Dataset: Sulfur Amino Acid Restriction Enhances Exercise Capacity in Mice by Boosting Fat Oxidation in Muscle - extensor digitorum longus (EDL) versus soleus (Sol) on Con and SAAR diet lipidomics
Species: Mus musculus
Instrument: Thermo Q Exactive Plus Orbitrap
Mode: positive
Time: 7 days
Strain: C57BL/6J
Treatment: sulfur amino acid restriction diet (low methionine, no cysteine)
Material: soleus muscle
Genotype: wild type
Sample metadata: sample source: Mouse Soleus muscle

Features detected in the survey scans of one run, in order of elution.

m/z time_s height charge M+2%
749.398 365 1.9e5 - -
315.158 366 7.8e5 - -
601.325 366 3.9e5 - -
822.431 366 2.5e5 - -
311.127 368 7.2e5 - -
332.206 368 5.3e5 - -
527.289 368 3.6e5 - -
277.140 368 2.6e5 - -
309.130 368 2.3e5 - -
545.256 369 1.0e6 1 -
688.374 369 9.0e5 1 -
619.293 369 6.4e5 - -
453.252 369 4.0e5 - -
738.353 369 3.3e5 - -
622.379 370 1.3e6 1 -
471.219 370 1.0e6 1 -
457.204 370 3.2e5 - -
693.329 370 3.0e5 - -
381.187 370 2.1e5 - -
481.284 370 2.1e5 - -
433.298 372 2.2e5 - -
454.227 372 2.2e5 - -
443.224 372 2.0e5 - -
671.367 373 4.5e5 - -
762.410 373 3.6e5 - -
433.254 375 6.6e5 - -
533.256 375 4.4e5 - -
342.190 375 2.7e5 - -
496.238 375 2.6e5 - -
749.355 375 2.5e5 - -
697.419 375 2.4e5 - -
356.242 375 2.4e5 - -
586.358 375 2.1e5 - -
397.182 376 1.0e6 - -
675.319 376 5.1e5 - -
556.332 376 4.9e5 - -
406.206 376 4.9e5 - -
686.358 376 4.6e5 - -
353.171 376 3.8e5 - -
479.304 376 3.6e5 - -
317.174 376 2.9e5 - -
672.379 377 1.6e6 1 -
532.347 377 1.6e6 1 -
670.363 377 1.5e6 - -
746.416 377 7.8e5 1 -
263.164 377 6.1e5 - -
528.301 377 5.8e5 - -
677.334 377 5.7e5 - -
642.332 377 4.1e5 - -
512.269 377 3.5e5 - -
354.263 377 2.7e5 - -
364.196 379 1.2e6 - -
450.233 379 9.2e5 - -
603.298 379 8.0e5 - -
680.420 379 7.3e5 - -
744.400 379 7.3e5 1 -
480.243 379 6.8e5 - -
601.282 379 6.3e5 - -
451.272 379 5.8e5 - -
455.224 379 5.0e5 - -
754.457 379 3.8e5 - -
535.330 379 3.3e5 - -
477.324 379 3.1e5 - -
632.363 379 2.6e5 - -
478.300 380 1.5e6 - -
536.342 380 1.5e6 1 -
394.206 380 1.2e6 - -
538.285 380 1.2e6 - -
459.219 380 9.4e5 - -
482.295 380 8.8e5 - -
325.143 380 8.2e5 - -
612.322 380 7.9e5 - -
678.405 380 6.5e5 - -
360.180 380 6.3e5 - -
590.286 380 5.3e5 - -
613.361 380 4.3e5 - -
442.336 380 4.2e5 - -
435.277 380 3.8e5 - -
820.452 380 3.5e5 - -
496.275 380 3.4e5 - -
698.431 380 3.2e5 - -
714.426 380 3.2e5 - -
610.306 380 3.1e5 - -
588.337 380 2.9e5 - -
476.248 380 2.8e5 - -
505.319 380 2.8e5 - -
606.384 382 1.1e6 1 -
650.410 382 8.5e5 - -
604.368 382 8.1e5 - -
429.247 382 7.9e5 - -
376.196 382 6.7e5 - -
654.405 382 5.4e5 - -
590.389 382 5.3e5 - -
343.153 382 4.5e5 - -
297.205 382 4.4e5 - -
627.377 382 4.4e5 - -
664.426 382 4.4e5 - -
514.300 382 3.9e5 - -
352.196 382 3.9e5 - -
552.337 383 1.6e6 1 -
253.143 383 1.4e6 - -
896.468 383 1.2e6 1 -
580.368 383 1.1e6 1 -
279.122 383 1.1e6 - -
342.263 383 9.1e5 - -
568.295 383 7.2e5 - -
529.261 383 6.7e5 - -
379.215 383 4.7e5 - -
461.293 383 4.2e5 - -
668.421 383 3.7e5 - -
353.195 383 3.7e5 - -
638.410 383 3.6e5 - -
778.405 383 3.5e5 - -
265.179 384 1.3e6 - -
716.405 384 1.2e6 1 -
494.259 384 1.1e6 - -
454.264 384 9.8e5 - -
704.368 384 8.4e5 - -
802.442 384 8.1e5 - -
372.237 384 8.0e5 - -
827.386 384 7.7e5 - -
356.278 384 7.6e5 - -
283.190 384 7.0e5 - -
700.374 384 5.7e5 - -
438.232 384 5.5e5 - -
608.399 384 4.5e5 - -
591.298 384 4.0e5 - -
382.294 384 3.8e5 - -
661.340 384 3.7e5 - -
758.416 384 3.6e5 - -
724.374 384 3.6e5 - -
726.389 386 7.5e5 - -
388.232 386 7.4e5 - -
624.394 386 6.7e5 - -
660.379 386 5.4e5 - -
516.249 386 5.1e5 - -
360.201 386 4.8e5 - -
513.266 386 4.4e5 - -
370.294 386 4.0e5 - -
728.405 387 1.4e6 1 -
586.343 387 1.3e6 - -
630.332 387 1.3e6 - -
880.473 387 7.8e5 - -
526.321 387 6.7e5 - -
527.246 387 5.3e5 - -
415.232 387 4.6e5 - -
604.353 387 4.2e5 - -
676.388 387 4.1e5 - -
742.384 387 4.1e5 - -
355.211 387 4.0e5 - -
702.389 389 1.4e6 1 -
576.373 389 1.2e6 1 -
386.289 389 1.2e6 - -
550.358 389 1.1e6 - -
530.316 389 1.1e6 - -
626.337 389 9.6e5 - -
341.231 389 8.6e5 - -
730.421 389 8.2e5 - -
594.384 389 8.2e5 - -
684.379 389 7.7e5 - -
594.311 389 7.7e5 - -
564.373 389 6.1e5 - -
790.442 389 5.3e5 - -
422.201 389 5.3e5 - -
774.447 389 5.0e5 - -
419.241 389 4.3e5 - -
733.360 389 4.2e5 - -
710.431 389 4.2e5 - -
466.227 389 4.1e5 - -
634.415 389 3.8e5 - -
578.389 389 3.7e5 - -
638.373 390 1.7e6 - -
464.248 390 1.2e6 - -
712.410 390 1.1e6 1 -
652.353 390 1.1e6 1 -
804.421 390 1.0e6 - -
329.195 390 9.5e5 - -
670.400 390 9.5e5 - -
351.177 390 9.4e5 - -
786.447 390 6.7e5 - -
566.280 390 6.2e5 - -
668.348 390 5.8e5 - -
616.353 390 5.6e5 - -
437.271 390 5.5e5 - -
659.324 390 5.5e5 - -
504.352 390 5.4e5 - -
811.392 390 5.2e5 - -
323.145 390 5.1e5 - -
654.332 390 5.0e5 - -
587.303 390 4.4e5 - -
477.280 390 3.9e5 - -
736.446 390 3.9e5 - -
524.342 390 3.9e5 - -
878.457 390 3.9e5 - -
737.355 391 1.2e6 - -
452.284 391 6.8e5 - -
672.343 391 6.1e5 - -
517.261 391 5.7e5 - -
540.337 391 5.2e5 - -
621.251 391 5.1e5 - -
